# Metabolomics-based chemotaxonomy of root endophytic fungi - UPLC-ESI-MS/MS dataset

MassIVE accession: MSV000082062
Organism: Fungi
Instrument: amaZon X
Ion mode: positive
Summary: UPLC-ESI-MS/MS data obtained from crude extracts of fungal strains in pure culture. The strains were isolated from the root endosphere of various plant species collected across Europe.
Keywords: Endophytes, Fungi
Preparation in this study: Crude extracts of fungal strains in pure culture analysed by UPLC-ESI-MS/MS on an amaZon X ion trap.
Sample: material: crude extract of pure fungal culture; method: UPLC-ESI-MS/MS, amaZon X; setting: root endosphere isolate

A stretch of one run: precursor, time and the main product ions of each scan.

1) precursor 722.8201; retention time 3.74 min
mz abundance
266.9593 5
382.1395 4
396.0324 15
396.1722 4
414.1461 31
415.1485 9
576.2756 100
576.4618 13
577.2581 54
577.4624 5
578.2230 12

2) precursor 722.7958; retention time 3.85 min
mz abundance
278.7719 9
382.0846 10
414.2175 28
455.0535 7
468.8345 14
516.9906 25
538.8038 8
567.9980 7
576.2770 100
576.4233 14
577.2759 48
704.2313 21
704.6161 9
705.1470 11

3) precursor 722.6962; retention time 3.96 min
mz abundance
395.1444 8
396.0284 12
412.8660 9
414.0053 14
414.1995 8
415.0219 8
415.2186 25
575.3997 9
576.2896 100
577.2043 42
578.2061 11
652.0853 8
689.2114 10
704.5391 11

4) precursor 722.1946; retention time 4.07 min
mz abundance
412.1273 4
413.1556 3
414.1182 5
574.3002 12
575.2279 10
576.2449 17
577.3402 5
704.3846 100
704.5903 14
705.3597 37
705.5130 6
706.3518 10
720.3580 58
720.5896 11

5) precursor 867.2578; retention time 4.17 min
mz abundance
412.1074 20
413.1487 7
414.0787 11
415.0901 7
720.3803 42
720.5502 7
721.4501 27
722.3738 100
722.5697 11
723.3638 37
723.5269 6
850.4887 96
850.7018 12
851.5005 37

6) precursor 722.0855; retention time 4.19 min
mz abundance
396.1055 5
414.1512 27
415.1404 8
558.2876 4
576.2982 69
577.2638 27
578.2231 4
702.3653 5
704.3814 100
704.5511 21
705.3320 44
705.5406 8
706.3663 12
720.4031 8

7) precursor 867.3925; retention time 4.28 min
mz abundance
412.1069 4
704.3234 3
720.3747 3
721.3893 3
722.3376 8
850.4830 100
850.6750 19
851.4510 49
851.6091 4

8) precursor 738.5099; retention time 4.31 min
mz abundance
324.9908 9
379.0869 13
394.1467 12
397.0842 18
410.0659 12
431.1122 20
575.3030 11
592.2014 43
691.0844 11
719.2966 62
720.2787 100
720.4240 13
720.8422 11
721.4207 45

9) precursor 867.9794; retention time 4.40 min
mz abundance
396.0963 3
414.0973 7
720.3591 10
721.3319 8
722.4045 26
723.3931 10
723.6107 4
724.4697 5
850.4277 12
851.4293 5
852.6985 4
866.4529 100

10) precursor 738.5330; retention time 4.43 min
mz abundance
412.1325 19
414.1241 16
430.1323 45
432.0817 31
432.2451 15
575.2231 19
592.2382 22
594.2571 100
594.4932 15
595.3304 20
720.3839 77
721.2998 25
721.4736 13
736.3889 51

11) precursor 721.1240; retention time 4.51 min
mz abundance
394.0904 13
396.1619 12
412.0762 39
412.2531 10
413.1743 15
414.1100 21
574.2351 100
575.2738 52
576.2662 73
576.5280 7
577.2806 23
704.3387 45
704.5758 8
705.3648 22

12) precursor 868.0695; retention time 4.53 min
mz abundance
412.1591 6
413.1692 5
414.2039 8
415.1880 3
720.4227 12
721.4394 13
722.4181 29
723.4088 12
850.4613 6
866.5092 100

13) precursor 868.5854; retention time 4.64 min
mz abundance
414.1796 33
415.1544 15
576.2646 4
722.4333 100
722.6329 10
723.3895 80
723.5815 11
724.3907 26
725.3871 3
850.4590 4
866.5544 39
866.7158 5

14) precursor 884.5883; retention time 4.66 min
mz abundance
396.1248 44
397.1360 21
412.1222 36
414.1745 61
430.1391 24
704.3669 41
722.3890 56
723.3809 28
738.4243 100
739.3953 75
740.3728 32
866.4965 81
867.4843 37
882.4861 61

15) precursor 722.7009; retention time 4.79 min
mz abundance
378.1355 41
379.1508 11
380.1473 4
396.1798 14
398.1730 7
414.1450 32
415.1119 18
416.1662 5
576.2555 100
577.2914 36
578.2899 16
704.3474 47
705.4098 19
720.3822 9

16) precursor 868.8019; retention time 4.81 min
mz abundance
378.1780 8
396.1546 7
398.1494 5
414.1515 27
415.1480 12
416.1599 9
722.4467 100
723.4185 59
724.3945 68
725.4186 19
850.4973 51
851.5381 24
852.4550 6
866.5432 36

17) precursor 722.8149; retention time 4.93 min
mz abundance
380.2060 9
398.2019 54
399.1955 17
560.3223 100
560.6375 7
561.2512 43
562.2347 10
704.3565 9
705.3262 3

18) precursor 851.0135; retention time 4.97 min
mz abundance
398.1411 18
398.3025 3
399.1616 5
560.3170 3
706.4200 100
706.6852 5
707.3832 41

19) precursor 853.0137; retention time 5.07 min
mz abundance
398.1428 24
399.1445 8
560.2788 5
706.4131 100
707.3945 86
708.3432 19
708.5228 7
709.4172 4

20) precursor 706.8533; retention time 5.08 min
mz abundance
380.1329 6
381.2277 4
398.1360 28
399.1143 13
400.1061 3
560.2645 100
560.4568 6
561.2359 39
561.3781 4
562.2869 7
563.1720 3
705.3069 6

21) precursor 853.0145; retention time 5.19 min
mz abundance
380.1367 3
398.1442 30
399.1863 14
706.4059 100
706.6069 6
707.4073 75
707.6307 5
708.4344 29
850.5359 5

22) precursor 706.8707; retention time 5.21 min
mz abundance
398.1786 37
399.1908 10
560.2858 100
560.6073 3
561.2827 40
562.2488 8
704.4106 6

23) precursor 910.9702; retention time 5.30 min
mz abundance
380.2322 8
398.1598 60
399.1812 36
671.0032 5
706.4973 20
707.3918 20
764.4633 100
765.4498 84
766.4225 34
767.4382 8
850.4990 37
851.4800 17
852.4751 5
908.6592 5

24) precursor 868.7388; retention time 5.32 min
mz abundance
398.1569 35
399.1450 13
706.3917 46
706.5651 6
707.3770 37
708.3682 10
721.3466 8
722.3840 59
723.4176 30
724.3677 7
849.5046 7
850.4583 12
866.5257 100
866.7878 10

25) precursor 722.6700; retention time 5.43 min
mz abundance
414.0527 6
558.2151 6
560.2913 11
575.1937 17
576.3719 13
577.2838 14
676.3048 7
690.2909 33
691.3252 14
703.3121 6
704.3876 100
705.3359 44
705.5583 10
706.3976 19

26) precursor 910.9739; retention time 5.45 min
mz abundance
398.1314 24
399.1180 20
706.3546 15
707.4412 17
748.4323 36
749.4421 19
750.4203 15
764.4012 64
765.4389 78
766.4799 26
850.4927 28
851.5391 22
908.6256 100
908.8912 13

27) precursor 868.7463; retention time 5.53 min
mz abundance
380.0613 7
414.1026 9
706.3035 4
722.3505 20
723.4928 8
809.4769 6
822.4037 5
836.4331 70
837.4484 39
838.4597 14
850.4387 100
851.4529 60
852.4263 21
866.4955 15

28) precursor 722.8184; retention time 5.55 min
mz abundance
204.0775 9
380.1304 4
396.1416 4
414.1622 5
576.2790 9
577.3186 4
634.2913 3
676.3116 4
690.3607 78
691.3489 34
692.3943 9
704.4036 100
705.3620 45
706.3587 11

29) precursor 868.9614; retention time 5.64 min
mz abundance
588.0499 7
722.3524 18
723.4089 10
780.2908 6
822.3914 6
836.4639 63
837.4252 33
838.4760 13
839.4808 7
850.4810 100
851.5052 43
852.4037 12
866.5344 21
867.4127 10

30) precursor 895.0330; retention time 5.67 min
mz abundance
317.8552 10
333.8628 18
334.8651 12
380.1213 8
596.1307 7
614.1206 100
615.1301 36
616.1345 9
706.3882 32
707.3892 16
748.3864 54
749.4080 41
750.3849 25
834.5327 8

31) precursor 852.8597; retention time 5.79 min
mz abundance
349.0618 3
398.1461 28
399.2042 8
706.4041 100
707.4251 85
708.4188 18
709.4484 4
834.2115 7
835.1785 4
836.2632 3

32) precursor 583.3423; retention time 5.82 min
mz abundance
302.9299 13
354.0787 6
380.1213 16
381.0934 11
440.1501 100
441.1540 33
442.1789 12
453.0681 4
565.1628 4

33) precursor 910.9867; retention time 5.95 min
mz abundance
380.1455 4
398.1349 100
399.1243 26
630.0717 3
748.3339 14
749.4006 13
764.3624 10
765.4227 18
766.3661 4
850.5103 9
851.4311 3
878.4573 4
892.4730 5
893.3978 5

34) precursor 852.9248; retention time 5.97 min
mz abundance
379.0188 7
380.1619 4
381.0849 3
398.1644 23
399.1495 7
401.2747 4
686.0221 4
706.3935 100
707.3110 41
707.4682 15
708.4081 21
806.4595 4
818.2306 5
836.2232 3

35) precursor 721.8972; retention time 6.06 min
mz abundance
385.9601 59
392.9206 67
427.1778 60
428.0796 56
430.0881 59
431.0685 83
527.9913 65
555.2719 59
560.2261 100
604.1064 83
658.1342 69
690.1710 66
704.1868 77
704.3340 60

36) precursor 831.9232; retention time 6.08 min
mz abundance
252.9061 49
353.0383 87
387.0129 77
398.1745 100
400.0694 48
503.8658 54
550.1248 51
702.2610 56
750.9289 49
776.3163 66
812.4704 68
813.2540 77
813.4328 58
814.3477 60

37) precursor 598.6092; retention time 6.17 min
mz abundance
227.0352 60
227.9707 8
322.0110 3
322.9281 5
354.0999 33
355.1520 9
467.1471 100
468.1415 33

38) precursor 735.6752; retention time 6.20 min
mz abundance
369.1166 21
391.1172 29
409.0713 100
410.0107 29
427.0343 69
537.1602 24
589.1172 50
589.2654 23
637.1828 37
638.2148 23
677.2555 81
716.1487 16
717.2978 79
718.3013 24

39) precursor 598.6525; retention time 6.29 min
mz abundance
226.9454 100
247.1467 15
304.1780 22
305.0229 20
318.8650 11
417.9905 12
467.2128 51
467.8033 27
468.2681 16
532.1786 12
542.9910 17
553.2493 12
554.2098 13
581.3004 27

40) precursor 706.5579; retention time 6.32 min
mz abundance
395.2112 4
398.1232 6
411.0652 7
412.0911 100
413.1627 34
414.1057 79
415.1761 29
424.8655 5
560.2430 18
561.3397 19
562.3284 5
577.9594 4
602.8350 4
687.2315 9

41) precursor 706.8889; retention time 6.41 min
mz abundance
380.1110 9
398.0979 23
399.1443 8
410.0510 5
412.1989 6
414.1187 100
415.2522 8
416.2044 7
560.2540 68
561.2836 17
562.1934 7
564.6284 9
617.1227 6
687.3595 9

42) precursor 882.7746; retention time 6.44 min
mz abundance
379.0476 22
392.1239 20
418.7101 18
428.0844 100
429.1014 35
462.9280 17
552.1575 16
590.3344 20
736.3822 29
738.4825 22
796.4620 19
863.4026 41
864.3848 16
881.2387 47

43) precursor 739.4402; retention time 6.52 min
mz abundance
253.0960 16
271.0266 11
395.1119 7
413.0368 27
428.0652 8
429.1363 11
431.0620 22
579.1823 19
580.1249 16
591.2788 11
593.2152 20
663.2668 11
721.3135 100
722.3163 32

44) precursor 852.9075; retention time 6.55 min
mz abundance
352.0828 6
398.2319 33
399.1506 7
403.9916 8
521.1155 8
706.3945 100
707.3372 65
707.5713 10
708.4063 27
761.3163 6
816.3699 5
833.2723 10
835.4054 16
835.8996 7

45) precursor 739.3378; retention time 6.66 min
mz abundance
270.9450 17
411.0148 29
428.1453 20
429.1375 18
430.1103 39
431.0204 22
579.1957 54
592.3741 18
593.0923 19
593.3380 18
719.3889 96
720.3167 59
721.3348 100
722.2761 33

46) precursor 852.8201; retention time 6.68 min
mz abundance
392.8854 14
398.1070 26
399.0103 8
689.3380 7
706.3990 100
707.3749 63
708.2719 14
708.4823 13
739.1476 8
762.4422 19
807.3031 7
815.3901 7
835.1472 7
836.4123 13

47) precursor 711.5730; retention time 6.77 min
mz abundance
340.0389 100
341.0198 19
415.0656 13
416.0676 34
417.0863 17
453.0880 23
484.9335 17
542.1155 15
580.3168 73
581.2589 20
635.2413 14
647.1209 12
692.2766 13
694.3956 14

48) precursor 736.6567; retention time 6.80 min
mz abundance
393.0711 45
410.0407 31
411.1143 100
413.0330 29
429.0361 64
573.2407 66
578.9032 26
590.3937 36
591.1506 43
638.1473 27
677.3351 40
717.2464 44
719.2951 86
720.4550 39

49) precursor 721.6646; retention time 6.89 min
mz abundance
213.0433 4
237.0140 4
359.0856 7
377.0722 17
395.1295 24
412.0595 4
413.0304 13
575.2780 5
685.3540 8
686.3541 6
703.3193 100
704.3064 37
705.2407 5
705.4302 4

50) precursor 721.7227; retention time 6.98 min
mz abundance
213.0460 6
278.9497 4
359.1537 8
377.1206 14
378.1407 4
395.1324 18
396.0062 3
413.0748 9
575.2542 5
685.2817 7
686.3835 7
703.3179 100
704.3529 35
705.3569 5

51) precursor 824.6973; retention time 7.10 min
mz abundance
495.0312 82
511.0220 49
513.0342 55
628.6167 56
725.3995 40
735.3968 52
742.3058 40
789.3503 85
805.0220 44
805.3287 100
806.1354 56
806.4581 41
807.3229 63
808.0931 40

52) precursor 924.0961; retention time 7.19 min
mz abundance
323.1076 10
354.0670 82
355.1403 16
453.0787 24
465.1057 12
467.1263 78
468.1330 14
566.1793 29
697.3981 100
698.4304 46
792.4693 11
905.1465 11
906.4846 19
907.5079 11

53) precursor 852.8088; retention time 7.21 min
mz abundance
399.1208 24
478.9986 16
511.0844 13
617.3345 13
675.0862 16
706.3748 100
707.4120 68
709.4037 24
795.3900 19
816.2849 13
832.9468 25
833.4766 45
834.2925 53
835.2972 34

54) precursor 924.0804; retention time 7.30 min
mz abundance
322.9711 42
465.0713 68
467.1794 69
479.0182 62
481.1049 52
581.2866 54
594.9811 56
601.2578 42
679.3685 64
868.5223 68
887.0856 42
904.3481 46
905.2345 100
905.5756 64

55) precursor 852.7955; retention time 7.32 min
mz abundance
361.1118 20
377.0147 17
398.1310 26
706.4180 100
707.4568 91
799.3611 17
808.3990 17
815.3810 34
816.3558 42
817.3500 41
833.4165 69
834.3907 60
835.3833 33
836.4005 18

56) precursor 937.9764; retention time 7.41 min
mz abundance
354.0466 55
467.0511 38
467.2202 20
468.0951 13
476.9852 14
479.0912 40
480.2121 13
481.0857 63
482.0959 16
580.2980 36
693.4573 17
711.4627 100
712.4026 36
806.6187 10

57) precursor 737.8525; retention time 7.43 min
mz abundance
281.0220 3
377.0983 4
411.0844 6
429.0570 14
431.0587 3
591.1992 7
703.3300 7
718.3399 100
719.3591 47
720.3821 17
721.3621 6

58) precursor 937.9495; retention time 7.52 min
mz abundance
465.0749 39
467.2069 34
477.1138 26
478.0664 55
479.0984 100
480.0781 36
481.1466 71
482.1427 25
711.4692 64
712.5140 59
751.5263 22
892.1757 31
919.5654 69
920.4470 21

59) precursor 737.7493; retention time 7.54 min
mz abundance
381.0563 7
393.0789 15
394.1595 4
411.0892 33
411.9351 4
429.0656 100
430.1109 20
431.0646 5
557.1177 4
591.2036 56
592.2805 21
593.2393 4
718.3021 5
719.3723 10

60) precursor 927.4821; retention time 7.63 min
mz abundance
474.1892 33
475.0780 100
476.0393 27

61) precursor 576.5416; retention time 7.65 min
mz abundance
362.1465 17
367.9282 18
380.0258 20
381.0533 32
396.1814 27
430.1156 36
531.1469 19
540.2668 27
541.0659 44
541.2421 26
557.1593 21
558.1975 100
559.2423 45
560.4591 24

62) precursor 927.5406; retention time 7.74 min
mz abundance
439.0531 47
470.0605 51
540.1156 52
553.1351 65
632.1592 41
789.5153 41
820.2407 43
850.5223 41
869.2615 74
884.3170 44
908.2088 54
909.2299 63
910.3534 100
911.6537 41

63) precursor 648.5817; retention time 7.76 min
mz abundance
277.0019 35
295.8655 31
379.0531 29
453.9594 30
460.9904 25
494.9282 29
517.1287 100
569.9600 24
612.3341 28
613.2718 22
629.2087 75
630.0779 54
632.0900 34
632.2618 24

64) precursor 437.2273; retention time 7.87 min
mz abundance
218.8339 4
240.9280 16
261.0530 25
267.1469 29
284.8946 11
303.0078 100
304.8337 13
392.8008 7
406.9878 15

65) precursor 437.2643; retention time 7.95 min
mz abundance
196.9280 20
250.8967 49
302.8845 100
303.9263 13
348.1104 8
419.0530 27

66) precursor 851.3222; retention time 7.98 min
mz abundance
398.0669 5
436.9731 100
437.9884 23
706.3091 13
707.3134 9
814.4028 5
831.4144 6
833.4516 7
834.3911 4

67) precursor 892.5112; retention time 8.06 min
mz abundance
299.9523 6
301.9420 17
317.9099 12
520.1392 6
564.1008 11
580.0966 7
581.1229 8
582.0932 100
583.0741 28
627.6991 6
628.0568 25
628.3996 8
629.0895 8
846.2167 10

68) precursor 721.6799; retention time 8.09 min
mz abundance
231.1474 42
324.9595 36
547.2219 43
568.2408 32
635.1615 31
667.3370 30
677.3967 30
684.3179 36
685.3349 45
702.3069 35
703.0640 41
703.3456 100
704.2273 49
705.2983 68

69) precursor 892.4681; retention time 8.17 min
mz abundance
436.9870 100
459.1172 20
477.0968 23
563.1105 21
582.1256 58
628.2707 24
629.3704 41
711.0958 20
718.3976 25
791.3034 26
856.2919 22
858.3478 21
873.4670 25
875.4952 47

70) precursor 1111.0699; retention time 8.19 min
mz abundance
441.0849 61
566.0847 49
639.0070 71
782.3573 71
799.6476 62
809.1470 54
831.2079 83
844.3075 50
873.0536 62
1033.3976 56
1049.4819 50
1050.4102 50
1091.2014 90
1093.4800 100

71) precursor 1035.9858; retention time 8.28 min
mz abundance
500.1534 44
501.1646 9
518.1511 100
519.1682 27
520.1609 5
532.1977 11
540.1375 10
574.0687 5
701.3356 9
968.6353 21
969.6442 33
970.6120 34
971.6049 14
972.6517 6

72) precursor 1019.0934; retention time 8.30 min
mz abundance
954.6685 100
955.6168 56
956.5978 20

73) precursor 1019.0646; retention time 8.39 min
mz abundance
954.6868 100
954.9645 16
955.5370 56
956.5781 23

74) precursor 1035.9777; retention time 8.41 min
mz abundance
500.1337 8
518.1394 13
519.2266 5
711.4202 7
968.6748 11
969.6998 10
970.6356 100
971.6187 35
972.6342 16
973.5904 6
1016.3343 5
1016.6941 10
1017.4562 12
1018.4869 5

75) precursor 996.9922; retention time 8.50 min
mz abundance
521.1657 20
638.3035 17
697.3898 27
770.3730 34
781.0850 16
849.5287 38
850.4899 20
883.4980 100
884.5790 75
932.5740 20
933.4898 20
968.7228 29
978.4775 22
979.6281 34

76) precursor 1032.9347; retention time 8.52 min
mz abundance
968.7121 100
969.6036 62
970.5961 22

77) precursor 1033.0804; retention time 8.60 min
mz abundance
968.7238 100
968.9717 8
969.5967 54
970.5993 19

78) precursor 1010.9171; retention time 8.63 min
mz abundance
510.1738 22
614.3102 26
623.3524 13
637.3224 11
671.3541 18
784.4541 29
785.4437 12
863.5457 13
897.5125 100
898.5453 54
946.6296 29
947.5526 13
982.5547 19
992.6093 17

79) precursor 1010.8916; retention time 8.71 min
mz abundance
429.0552 29
431.0108 27
518.1300 66
551.3145 33
595.3135 27
637.4030 27
671.2576 33
863.4367 27
897.1263 34
897.5524 100
898.5765 45
965.5111 38
991.4939 77
993.5693 40

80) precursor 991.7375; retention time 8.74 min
mz abundance
478.1965 57
479.1836 13
496.2230 100
497.2071 19
518.1743 3
550.1401 6
552.1510 22
553.1583 5
554.1358 5
973.5508 3

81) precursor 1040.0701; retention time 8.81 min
mz abundance
502.2256 37
503.1904 12
518.2856 5
520.1704 100
521.1849 27
522.1730 5
534.1731 7
535.2542 4
542.1555 6
703.2992 11
1033.7168 4
1034.6958 4

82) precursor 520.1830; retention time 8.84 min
mz abundance
183.9484 100
184.9342 5
415.0822 4
431.0524 14
431.9898 3
502.1583 68
503.1276 18

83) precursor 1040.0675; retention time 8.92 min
mz abundance
480.2722 41
520.1950 75
688.3535 57
689.2899 48
707.2601 50
958.4564 47
992.3340 44
994.4838 44
1020.4935 70
1020.8893 42
1021.2888 100
1021.6259 58
1021.9849 48
1022.4936 61

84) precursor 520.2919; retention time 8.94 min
mz abundance
183.9709 47
415.0930 10
431.1021 21
443.0380 4
460.1574 3
502.1567 100
503.1044 33

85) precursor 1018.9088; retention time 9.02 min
mz abundance
954.6536 100
955.5832 53
956.6002 18

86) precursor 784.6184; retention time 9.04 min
mz abundance
393.8940 10
473.1155 11
505.1799 9
507.1690 10
557.9593 10
666.1781 10
701.1918 100
702.2696 43
703.2026 31
704.1556 11
748.3389 11
765.5131 13
766.6015 13
767.3140 21

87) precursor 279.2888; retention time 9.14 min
mz abundance
105.0186 12
107.0211 18
121.0576 20
129.9592 13
134.9147 19
145.0200 23
150.9992 17
169.0370 14
173.0356 14
205.0144 12
207.9913 100
208.9705 13
219.0904 11
264.0113 18

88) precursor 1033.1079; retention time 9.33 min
mz abundance
968.6944 100
969.5851 57
970.6095 17

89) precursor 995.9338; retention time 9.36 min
mz abundance
480.0933 20
498.2137 71
499.2281 23
676.4030 14
713.4146 30
935.5845 13
952.6508 17
953.6944 19
968.6134 13
970.6984 77
976.5638 18
977.2945 22
977.6143 15
980.6101 100

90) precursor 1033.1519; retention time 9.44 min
mz abundance
884.5124 4
893.5456 4
907.6305 5
949.5496 5
950.5999 4
968.6218 100
969.6108 56
970.6254 24
1005.5803 4
1006.6498 50
1007.6800 22
1013.4503 5
1014.6169 4
1016.6669 5

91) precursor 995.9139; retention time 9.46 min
mz abundance
480.2063 42
481.2238 15
498.1979 100
499.1793 22
553.1304 4
554.2305 3
736.2708 4
952.6270 4
953.6649 5
970.6619 20
976.5526 7
977.4398 8
978.4719 7
980.6661 10
